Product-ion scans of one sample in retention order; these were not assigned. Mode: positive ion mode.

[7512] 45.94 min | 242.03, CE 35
125.80 86
157.19 89
165.02 72
197.52 76
200.88 999
212.08 85
224.22 299

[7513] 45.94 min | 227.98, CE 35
77.16 180
164.13 247
186.93 999
209.22 178
210.26 76
213.08 68

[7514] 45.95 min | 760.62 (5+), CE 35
1912.56 123
1920.03 167
1921.49 131
1951.32 115
1953.77 144
1967.27 184
1968.88 180
1976.77 999
1977.59 198
1978.51 102
1979.45 435
1981.12 599
1988.73 146
1990.68 331
1995.27 118
1997.11 168
1998.16 230
1999.73 285

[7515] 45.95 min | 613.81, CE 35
195.10 999
533.24 542

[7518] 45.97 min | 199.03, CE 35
66.93 74
72.15 231
99.09 51
129.10 74
135.00 178
157.94 999
163.42 146
181.24 153

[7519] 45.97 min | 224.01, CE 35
182.92 999
206.43 115
207.16 557
218.98 45

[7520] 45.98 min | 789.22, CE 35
300.24 506
351.48 325
603.41 442
745.52 701
789.38 999

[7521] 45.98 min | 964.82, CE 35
726.32 109
941.63 999
955.18 396

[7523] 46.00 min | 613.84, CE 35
181.14 122
209.32 999
280.23 137
317.70 520
485.24 890
510.14 298
566.95 168

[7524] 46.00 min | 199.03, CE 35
70.13 76
79.03 224
82.96 717
93.13 81
93.92 95
94.75 193
97.37 238
107.09 93
110.96 595
111.74 86
115.03 69
120.96 270
144.38 101
153.15 96
157.89 999
163.17 392
171.21 138
181.11 859

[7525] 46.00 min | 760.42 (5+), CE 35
1918.76 124
1919.82 92
1941.72 250
1943.21 111
1944.86 182
1955.47 115
1964.17 325
1967.66 103
1971.80 658
1974.05 296
1985.26 90
1986.63 246
1988.79 143
1990.61 147
1992.65 321
1994.52 99
1996.00 111
1997.40 999

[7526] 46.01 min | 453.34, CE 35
160.63 94
191.06 85
435.46 999

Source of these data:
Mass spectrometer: LTQ-FT (Thermo Fisher Scientific)
Sample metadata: a blank or control run
Title: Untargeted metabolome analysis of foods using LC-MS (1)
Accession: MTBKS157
